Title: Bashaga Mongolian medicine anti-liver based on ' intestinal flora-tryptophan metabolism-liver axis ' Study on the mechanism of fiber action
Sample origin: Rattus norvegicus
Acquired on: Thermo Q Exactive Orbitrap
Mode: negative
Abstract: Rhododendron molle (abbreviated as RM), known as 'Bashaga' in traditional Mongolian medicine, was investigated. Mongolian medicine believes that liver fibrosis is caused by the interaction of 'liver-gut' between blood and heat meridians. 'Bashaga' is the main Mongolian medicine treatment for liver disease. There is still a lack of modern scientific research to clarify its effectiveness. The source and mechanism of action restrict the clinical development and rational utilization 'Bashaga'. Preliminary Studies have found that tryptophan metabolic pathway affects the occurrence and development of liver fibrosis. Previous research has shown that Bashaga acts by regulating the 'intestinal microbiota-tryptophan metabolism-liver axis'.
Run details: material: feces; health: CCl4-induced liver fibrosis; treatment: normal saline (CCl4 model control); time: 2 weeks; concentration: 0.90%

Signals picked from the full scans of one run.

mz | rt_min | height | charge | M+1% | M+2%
318.0288 | 2.76 | 4.4e5 | - | - | -
305.1608 | 2.76 | 4.1e5 | 1 | 16 | -
275.1139 | 2.76 | 3.1e5 | - | - | -
281.0992 | 2.76 | 2.6e5 | - | - | -
269.1145 | 2.76 | 2.4e5 | - | - | -
173.0448 | 2.76 | 2.1e5 | - | - | -
299.1250 | 2.76 | 1.8e5 | - | - | -
187.1081 | 2.76 | 1.7e5 | - | - | -
325.9611 | 2.76 | 1.6e5 | - | - | -
231.1349 | 2.76 | 1.5e5 | - | - | -
307.1764 | 2.76 | 1.5e5 | - | - | -
258.1460 | 2.76 | 1.4e5 | - | - | -
152.0344 | 2.76 | 1.4e5 | - | - | -
271.1302 | 2.76 | 1.3e5 | - | - | -
277.1294 | 2.76 | 1.2e5 | - | - | -
312.1203 | 2.76 | 1.1e5 | - | - | -
150.0551 | 2.76 | 1.1e5 | - | - | -
309.1460 | 2.76 | 9.0e4 | - | - | -
249.0440 | 2.76 | 8.5e4 | - | - | -
213.0876 | 2.76 | 8.2e4 | - | - | -
341.1358 | 2.76 | 7.6e4 | - | - | -
353.1364 | 2.76 | 6.4e4 | - | - | -
255.0546 | 2.76 | 6.4e4 | - | - | -
302.0886 | 2.76 | 5.9e4 | - | - | -
297.1093 | 2.76 | 5.1e4 | - | - | -
277.0843 | 2.76 | 5.0e4 | - | - | -
286.0932 | 2.76 | 4.9e4 | - | - | -
189.0762 | 2.79 | 4.9e5 | - | - | -
231.0872 | 2.79 | 4.9e5 | - | - | -
368.0991 | 2.79 | 3.6e5 | - | - | -
273.1346 | 2.79 | 2.7e5 | - | - | -
299.0807 | 2.79 | 1.7e5 | - | - | -
227.1399 | 2.79 | 1.6e5 | - | - | -
201.1240 | 2.79 | 1.6e5 | - | - | -
431.0941 | 2.79 | 1.5e5 | - | - | -
187.0970 | 2.79 | 1.4e5 | - | - | -
202.1080 | 2.79 | 1.2e5 | - | - | -
273.1457 | 2.79 | 1.1e5 | - | - | -
231.0331 | 2.79 | 1.1e5 | - | - | -
273.0984 | 2.79 | 1.1e5 | - | - | -
230.0126 | 2.79 | 1.0e5 | - | - | -
159.0654 | 2.79 | 9.7e4 | - | - | -
158.0814 | 2.79 | 9.2e4 | - | - | -
200.0924 | 2.79 | 9.0e4 | - | - | -
191.0378 | 2.79 | 8.6e4 | - | - | -
317.1246 | 2.79 | 8.1e4 | - | - | -
217.0714 | 2.79 | 7.8e4 | - | - | -
263.1503 | 2.79 | 6.9e4 | - | - | -
331.1514 | 2.79 | 6.9e4 | - | - | -
363.0758 | 2.79 | 6.5e4 | - | - | -
364.1518 | 2.79 | 5.0e4 | - | - | -
204.0297 | 2.83 | 5.1e5 | - | - | -
176.0346 | 2.83 | 3.1e5 | - | - | -
219.1235 | 2.83 | 2.5e5 | - | - | -
260.1141 | 2.83 | 1.1e5 | - | - | -
240.0513 | 2.83 | 1.1e5 | - | - | -
269.0782 | 2.83 | 1.0e5 | - | - | -
222.0768 | 2.83 | 9.6e4 | - | - | -
325.0960 | 2.83 | 9.4e4 | - | - | -
317.0338 | 2.83 | 9.4e4 | - | - | -
338.0890 | 2.83 | 8.6e4 | - | - | -
224.0562 | 2.83 | 7.8e4 | - | - | -
784.1489 | 2.83 | 7.8e4 | - | - | -
337.1412 | 2.83 | 6.5e4 | - | - | -
310.9371 | 2.83 | 6.2e4 | - | - | -
227.1035 | 2.83 | 6.1e4 | - | - | -
302.1722 | 2.83 | 6.0e4 | - | - | -
161.0460 | 2.83 | 5.0e4 | - | - | -
365.0911 | 2.83 | 4.6e4 | - | - | -
112.9981 | 2.83 | 3.7e4 | - | - | -
259.1300 | 2.86 | 4.3e5 | - | - | -
229.1556 | 2.86 | 2.8e5 | - | - | -
124.0393 | 2.86 | 2.5e5 | - | - | -
303.1563 | 2.86 | 2.5e5 | - | - | -
293.0704 | 2.86 | 2.2e5 | - | - | -
301.0943 | 2.86 | 2.1e5 | - | - | -
321.0651 | 2.86 | 1.8e5 | - | - | -
285.0553 | 2.86 | 1.5e5 | - | - | -
214.1081 | 2.86 | 1.4e5 | - | - | -
395.1712 | 2.86 | 1.3e5 | - | - | -
285.1458 | 2.86 | 1.2e5 | - | - | -
201.0223 | 2.86 | 1.0e5 | - | - | -
229.0716 | 2.86 | 1.0e5 | - | - | -
319.1402 | 2.86 | 9.5e4 | - | - | -
236.0561 | 2.86 | 8.4e4 | - | - | -
293.1509 | 2.86 | 7.3e4 | - | - | -
228.0876 | 2.86 | 7.2e4 | - | - | -
311.1252 | 2.86 | 6.8e4 | - | - | -
246.0443 | 2.86 | 6.5e4 | - | - | -
148.0394 | 2.86 | 6.4e4 | - | - | -
367.1066 | 2.86 | 6.2e4 | - | - | -
287.0600 | 2.86 | 5.6e4 | - | - | -
342.1670 | 2.86 | 5.3e4 | - | - | -
310.1411 | 2.86 | 4.8e4 | - | - | -
317.0703 | 2.86 | 4.5e4 | - | - | -
347.0442 | 2.86 | 3.4e4 | - | - | -
115.0390 | 2.90 | 5.3e5 | - | - | -
267.0910 | 2.90 | 5.0e5 | 1 | 17 | -
263.0597 | 2.90 | 3.5e5 | - | - | -
254.0671 | 2.90 | 2.3e5 | - | - | -
216.0874 | 2.90 | 2.1e5 | - | - | -
289.0391 | 2.90 | 1.9e5 | - | - | -
259.0283 | 2.90 | 1.7e5 | - | - | -
210.0404 | 2.90 | 1.3e5 | - | - | -
365.1362 | 2.90 | 1.3e5 | - | - | -
297.0659 | 2.90 | 1.2e5 | - | - | -
215.0493 | 2.90 | 1.1e5 | - | - | -
227.0560 | 2.90 | 1.0e5 | - | - | -
319.0494 | 2.90 | 1.0e5 | - | - | -
179.0343 | 2.90 | 1.0e5 | - | - | -
310.0934 | 2.90 | 8.2e4 | - | - | -
262.0353 | 2.90 | 7.7e4 | - | - | -
342.1307 | 2.90 | 7.2e4 | - | - | -
234.0402 | 2.90 | 7.1e4 | - | - | -
140.0707 | 2.90 | 6.4e4 | - | - | -
218.1111 | 2.90 | 6.4e4 | - | - | -
292.0837 | 2.90 | 5.3e4 | - | - | -
347.1716 | 2.90 | 4.9e4 | - | - | -
261.8511 | 2.90 | 4.9e4 | - | - | -
290.0708 | 2.90 | 4.9e4 | - | - | -
163.9279 | 2.90 | 4.5e4 | - | - | -
297.1456 | 2.90 | 4.3e4 | - | - | -
199.8505 | 2.90 | 4.0e4 | - | - | -
239.1036 | 2.94 | 5.2e5 | - | - | -
276.0991 | 2.94 | 3.6e5 | - | - | -
153.8676 | 2.94 | 2.9e5 | - | - | -
187.0605 | 2.94 | 2.9e5 | - | - | -
263.0675 | 2.94 | 2.7e5 | - | - | -
232.1091 | 2.94 | 2.0e5 | - | - | -
383.0921 | 2.94 | 1.8e5 | - | - | -
323.1614 | 2.94 | 1.7e5 | - | - | -
230.9967 | 2.94 | 1.7e5 | - | - | -
155.8647 | 2.94 | 1.6e5 | - | - | -
198.0767 | 2.94 | 1.3e5 | - | - | -
243.0333 | 2.94 | 1.3e5 | - | - | -
283.0938 | 2.94 | 1.2e5 | - | - | -
222.8297 | 2.94 | 8.2e4 | - | - | -
181.0711 | 2.94 | 7.8e4 | - | - | -
304.0945 | 2.94 | 7.6e4 | - | - | -
303.1354 | 2.94 | 6.3e4 | - | - | -
232.0906 | 2.94 | 5.6e4 | - | - | -
245.8948 | 2.94 | 5.3e4 | - | - | -
361.1621 | 2.94 | 5.3e4 | - | - | -
214.8797 | 2.94 | 5.2e4 | - | - | -
335.1259 | 2.94 | 4.4e4 | - | - | -
146.9603 | 2.94 | 4.0e4 | - | - | -
145.0495 | 2.97 | 5.0e5 | - | - | -
273.0441 | 2.97 | 3.3e5 | - | - | -
241.0716 | 2.97 | 3.2e5 | - | - | -
175.0969 | 2.97 | 3.0e5 | - | - | -
203.0920 | 2.97 | 2.9e5 | - | - | -
391.1372 | 2.97 | 2.1e5 | - | - | -
232.1188 | 2.97 | 1.9e5 | - | - | -
341.0627 | 2.97 | 1.6e5 | 1 | 30 | -
356.0471 | 2.97 | 1.3e5 | - | - | -
225.0766 | 2.97 | 1.2e5 | - | - | -
295.0964 | 2.97 | 9.1e4 | - | - | -
350.0886 | 2.97 | 8.9e4 | - | - | -
322.1048 | 2.97 | 8.7e4 | - | - | -
352.1044 | 2.97 | 8.5e4 | - | - | -
132.8991 | 2.97 | 6.9e4 | - | - | -
413.0842 | 2.97 | 5.4e4 | - | - | -
122.8930 | 2.97 | 4.5e4 | - | - | -
285.0980 | 2.97 | 4.0e4 | - | - | -
329.0813 | 2.97 | 3.8e4 | - | - | -
327.1203 | 2.97 | 3.7e4 | - | - | -
183.0292 | 3.01 | 3.2e5 | - | - | -
264.0878 | 3.01 | 3.1e5 | - | - | -
303.1096 | 3.01 | 1.7e5 | - | - | -
267.0988 | 3.01 | 1.3e5 | - | - | -
536.2070 | 3.01 | 1.2e5 | - | - | -
332.0779 | 3.01 | 1.1e5 | - | - | -
286.1773 | 3.01 | 1.1e5 | - | - | -
245.1029 | 3.01 | 8.9e4 | - | - | -
347.0805 | 3.01 | 8.4e4 | - | - | -
255.0510 | 3.01 | 8.1e4 | - | - | -
128.0091 | 3.01 | 7.5e4 | - | - | -
324.1565 | 3.01 | 6.9e4 | - | - | -
301.0753 | 3.01 | 6.7e4 | - | - | -
167.0343 | 3.01 | 6.1e4 | - | - | -
339.0557 | 3.01 | 6.0e4 | - | - | -
486.2568 | 3.01 | 5.5e4 | - | - | -
335.2079 | 3.01 | 5.4e4 | - | - | -
113.9251 | 3.01 | 4.6e4 | - | - | -
321.1096 | 3.01 | 4.1e4 | - | - | -
187.8604 | 3.01 | 4.0e4 | - | - | -
271.1188 | 3.04 | 4.6e5 | - | - | -
485.1124 | 3.04 | 2.6e5 | - | - | -
243.1712 | 3.04 | 2.3e5 | - | - | -
472.2768 | 3.04 | 2.2e5 | - | - | -
257.0679 | 3.04 | 1.9e5 | - | - | -
483.0964 | 3.04 | 1.8e5 | - | - | -
461.1856 | 3.04 | 1.7e5 | - | - | -
277.1227 | 3.04 | 1.7e5 | - | - | -
297.0983 | 3.04 | 1.7e5 | - | - | -
193.0534 | 3.04 | 1.6e5 | - | - | -
349.0963 | 3.04 | 1.6e5 | - | - | -
435.1299 | 3.04 | 1.6e5 | - | - | -
189.1126 | 3.04 | 1.4e5 | - | - | -
409.2810 | 3.04 | 1.4e5 | - | - | -
513.1070 | 3.04 | 1.2e5 | - | - | -
455.2868 | 3.04 | 1.2e5 | - | - | -
325.1847 | 3.04 | 9.8e4 | - | - | -
257.0602 | 3.04 | 9.7e4 | - | - | -
359.1713 | 3.04 | 7.2e4 | - | - | -
185.0814 | 3.04 | 6.3e4 | - | - | -
391.1067 | 3.04 | 6.1e4 | - | - | -
243.0873 | 3.04 | 5.5e4 | - | - | -
345.1556 | 3.04 | 4.4e4 | - | - | -
176.0345 | 3.08 | 4.7e5 | - | - | -
257.1031 | 3.08 | 4.2e5 | 1 | 12 | -
305.1066 | 3.08 | 4.1e5 | - | - | -
363.1593 | 3.08 | 4.0e5 | - | - | -
350.9682 | 3.08 | 3.9e5 | - | - | -
441.1225 | 3.08 | 3.9e5 | - | - | -
361.0961 | 3.08 | 3.7e5 | - | - | -
271.0474 | 3.08 | 3.5e5 | - | - | -
425.1029 | 3.08 | 3.4e5 | - | - | -
261.1344 | 3.08 | 3.4e5 | - | - | -
301.1294 | 3.08 | 3.2e5 | - | - | -
289.1119 | 3.08 | 2.8e5 | - | - | -
274.0334 | 3.08 | 2.5e5 | - | - | -
161.0472 | 3.08 | 2.4e5 | - | - | -
329.1608 | 3.08 | 2.4e5 | - | - | -
289.9986 | 3.08 | 2.2e5 | - | - | -
279.0908 | 3.08 | 2.1e5 | - | - | -
265.0753 | 3.08 | 2.0e5 | - | - | -
304.9630 | 3.08 | 1.6e5 | - | - | -
281.0698 | 3.08 | 1.5e5 | - | - | -
457.1176 | 3.08 | 1.4e5 | - | - | -
277.0753 | 3.08 | 1.4e5 | - | - | -
211.0606 | 3.08 | 1.3e5 | - | - | -
315.0909 | 3.08 | 1.3e5 | - | - | -
430.1141 | 3.08 | 1.3e5 | - | - | -
331.0858 | 3.08 | 1.2e5 | - | - | -
324.1088 | 3.08 | 1.1e5 | - | - | -
453.0857 | 3.08 | 1.1e5 | - | - | -
419.0991 | 3.08 | 1.1e5 | - | - | -
216.0332 | 3.08 | 1.0e5 | - | - | -
194.0454 | 3.08 | 1.0e5 | - | - | -
194.9053 | 3.08 | 9.2e4 | - | - | -
255.0620 | 3.08 | 8.2e4 | - | - | -
118.9316 | 3.08 | 4.1e4 | - | - | -
175.0603 | 3.11 | 5.0e5 | - | - | -
149.0267 | 3.11 | 4.6e5 | - | - | -
296.6170 | 3.11 | 4.2e5 | 2 | 37 | -
324.9451 | 3.11 | 3.5e5 | - | - | -
201.0762 | 3.11 | 3.4e5 | - | - | -
100.9323 | 3.11 | 3.2e5 | - | - | -
129.0545 | 3.11 | 3.0e5 | - | - | -
333.1014 | 3.11 | 2.9e5 | - | - | -
235.0644 | 3.11 | 2.9e5 | - | - | -
135.9698 | 3.11 | 2.7e5 | - | - | -
248.0560 | 3.11 | 2.5e5 | - | - | -
291.0237 | 3.11 | 2.5e5 | - | - | -
537.9643 | 3.11 | 2.1e5 | - | - | -
197.0448 | 3.11 | 1.7e5 | - | - | -
346.9738 | 3.11 | 1.7e5 | - | - | -
348.9529 | 3.11 | 1.6e5 | - | - | -
181.0134 | 3.11 | 1.4e5 | - | - | -
295.0852 | 3.11 | 1.3e5 | - | - | -
326.9421 | 3.11 | 1.3e5 | - | - | -
288.9683 | 3.11 | 1.2e5 | - | - | -
196.0609 | 3.11 | 1.1e5 | - | - | -
137.8908 | 3.11 | 1.1e5 | - | - | -
199.0607 | 3.11 | 1.0e5 | - | - | -
389.0906 | 3.11 | 8.8e4 | - | - | -
330.2035 | 3.11 | 4.1e4 | - | - | -
309.1016 | 3.15 | 4.1e5 | - | - | -
345.1007 | 3.15 | 4.0e5 | 1 | 17 | -
255.0875 | 3.15 | 3.8e5 | - | - | -
365.1271 | 3.15 | 3.1e5 | - | - | -
539.1703 | 3.15 | 2.9e5 | - | - | -
261.0880 | 3.15 | 2.6e5 | - | - | -
305.0700 | 3.15 | 2.5e5 | - | - | -
135.8937 | 3.15 | 2.4e5 | - | - | -
277.1557 | 3.15 | 1.7e5 | - | - | -
370.8814 | 3.15 | 1.5e5 | - | - | -
271.0824 | 3.15 | 1.5e5 | - | - | -
373.1767 | 3.15 | 1.4e5 | - | - | -
433.1147 | 3.15 | 1.2e5 | - | - | -
471.1337 | 3.15 | 1.1e5 | - | - | -
594.2408 | 3.15 | 1.1e5 | - | - | -
333.0651 | 3.15 | 8.3e4 | - | - | -
459.1694 | 3.15 | 7.8e4 | - | - | -
252.0877 | 3.15 | 7.6e4 | - | - | -
335.0806 | 3.15 | 6.9e4 | - | - | -
425.0908 | 3.15 | 6.5e4 | - | - | -
451.2547 | 3.15 | 6.3e4 | - | - | -
379.1762 | 3.19 | 5.3e5 | - | - | -
269.1030 | 3.19 | 3.1e5 | - | - | -
287.0961 | 3.19 | 3.0e5 | - | - | -
295.1299 | 3.19 | 2.1e5 | - | - | -
363.1107 | 3.19 | 1.8e5 | - | - | -
435.2057 | 3.19 | 1.8e5 | - | - | -
323.1172 | 3.19 | 1.6e5 | - | - | -
327.1449 | 3.19 | 1.5e5 | - | - | -
303.6067 | 3.19 | 1.5e5 | - | - | -
445.1900 | 3.19 | 1.4e5 | - | - | -
459.1304 | 3.19 | 1.4e5 | - | - | -
470.2607 | 3.19 | 1.1e5 | - | - | -
337.0963 | 3.19 | 1.0e5 | - | - | -
233.1391 | 3.19 | 9.0e4 | - | - | -
294.0983 | 3.19 | 8.8e4 | - | - | -
280.1190 | 3.22 | 3.2e5 | - | - | -
133.0648 | 3.22 | 2.7e5 | - | - | -
361.1413 | 3.22 | 2.4e5 | - | - | -
681.2749 | 3.22 | 6.9e4 | - | - | -
264.9446 | 3.26 | 4.9e5 | - | - | -
295.1220 | 3.26 | 4.9e5 | - | - | -
343.0489 | 3.26 | 4.8e5 | - | - | -
177.0549 | 3.26 | 4.4e5 | - | - | -
323.0806 | 3.26 | 3.1e5 | - | - | -
329.0699 | 3.26 | 2.7e5 | - | - | -
635.2721 | 3.26 | 2.6e5 | - | - | -
343.0859 | 3.26 | 2.5e5 | - | - | -
247.9417 | 3.26 | 1.7e5 | - | - | -
291.1814 | 3.26 | 1.7e5 | - | - | -
362.1452 | 3.26 | 1.5e5 | - | - | -
262.0716 | 3.26 | 1.4e5 | - | - | -
247.1187 | 3.26 | 1.2e5 | - | - | -
215.1284 | 3.26 | 1.2e5 | - | - | -
249.9967 | 3.26 | 1.1e5 | - | - | -
463.1643 | 3.26 | 1.0e5 | - | - | -
289.8842 | 3.26 | 9.9e4 | - | - | -
341.0702 | 3.26 | 8.7e4 | - | - | -
213.1127 | 3.26 | 8.1e4 | - | - | -
123.0440 | 3.26 | 8.1e4 | - | - | -
372.0514 | 3.26 | 8.1e4 | - | - | -
464.2763 | 3.26 | 6.8e4 | - | - | -
215.0920 | 3.29 | 4.9e5 | - | - | -
423.0756 | 3.29 | 3.6e5 | 1 | 19 | -
665.2830 | 3.29 | 2.9e5 | 1 | 46 | -
427.2337 | 3.29 | 2.8e5 | 1 | 18 | -
253.1081 | 3.29 | 2.6e5 | - | - | -
165.0548 | 3.29 | 2.5e5 | - | - | -
331.1764 | 3.29 | 2.3e5 | - | - | -
424.2191 | 3.29 | 2.2e5 | - | - | -
377.2181 | 3.29 | 2.2e5 | - | - | -
275.0598 | 3.29 | 2.1e5 | - | - | -
449.1459 | 3.29 | 1.8e5 | - | - | -
473.3233 | 3.29 | 1.7e5 | - | - | -
299.1137 | 3.29 | 1.6e5 | - | - | -
631.2404 | 3.29 | 1.5e5 | - | - | -
132.0444 | 3.29 | 1.3e5 | - | - | -
317.1605 | 3.29 | 1.2e5 | - | - | -
213.0764 | 3.29 | 1.2e5 | - | - | -
261.1705 | 3.29 | 1.1e5 | - | - | -
295.6092 | 3.29 | 1.1e5 | - | - | -
355.1431 | 3.29 | 1.0e5 | - | - | -
199.0970 | 3.29 | 7.1e4 | - | - | -
154.0611 | 3.29 | 7.1e4 | - | - | -
382.2319 | 3.29 | 6.5e4 | - | - | -
836.5859 | 3.33 | 5.2e5 | 1 | 53 | -
853.5760 | 3.33 | 4.8e5 | - | - | -
175.0967 | 3.33 | 4.2e5 | - | - | -
466.2922 | 3.33 | 3.4e5 | - | - | -
333.1921 | 3.33 | 3.3e5 | - | - | -
321.1015 | 3.33 | 3.2e5 | - | - | -
275.1503 | 3.33 | 2.9e5 | - | - | -
276.0854 | 3.33 | 2.8e5 | - | - | -
289.9762 | 3.33 | 2.7e5 | - | - | -
319.2125 | 3.33 | 2.3e5 | - | - | -
239.0919 | 3.33 | 2.3e5 | - | - | -
151.0390 | 3.33 | 2.2e5 | - | - | -
482.2874 | 3.33 | 1.9e5 | - | - | -
481.1713 | 3.33 | 1.8e5 | - | - | -
461.1483 | 3.33 | 1.8e5 | - | - | -
196.0067 | 3.33 | 1.7e5 | - | - | -
435.2600 | 3.33 | 1.2e5 | - | - | -
234.0565 | 3.33 | 1.2e5 | - | - | -
346.0280 | 3.33 | 1.1e5 | - | - | -
331.1396 | 3.33 | 1.1e5 | - | - | -
357.0647 | 3.33 | 9.3e4 | - | - | -
282.1427 | 3.33 | 8.1e4 | - | - | -
323.1618 | 3.33 | 7.7e4 | - | - | -
381.1579 | 3.33 | 6.9e4 | - | - | -
437.1479 | 3.33 | 6.9e4 | - | - | -
547.2772 | 3.33 | 6.6e4 | - | - | -
327.0542 | 3.33 | 6.4e4 | - | - | -
325.0764 | 3.33 | 6.2e4 | - | - | -
363.2391 | 3.36 | 4.0e5 | 1 | 20 | -
435.1670 | 3.36 | 3.7e5 | - | - | -
181.0863 | 3.36 | 3.6e5 | - | - | -
529.3385 | 3.36 | 2.8e5 | - | - | -
289.0755 | 3.36 | 2.7e5 | - | - | -
237.0803 | 3.36 | 2.6e5 | - | - | -
393.2865 | 3.36 | 2.1e5 | - | - | -
456.2819 | 3.36 | 1.6e5 | - | - | -
288.6197 | 3.36 | 9.1e4 | - | - | -
211.0969 | 3.40 | 1.9e5 | - | - | -
417.1195 | 3.43 | 5.3e5 | 1 | 19 | -
313.1658 | 3.43 | 3.8e5 | - | - | -
421.1524 | 3.43 | 3.6e5 | - | - | -
591.3192 | 3.43 | 3.4e5 | - | - | -
203.1282 | 3.43 | 3.4e5 | - | - | -
349.1324 | 3.43 | 2.6e5 | - | - | -
339.0945 | 3.43 | 2.1e5 | - | - | -
428.0272 | 3.43 | 2.1e5 | - | - | -
431.1357 | 3.43 | 1.8e5 | - | - | -
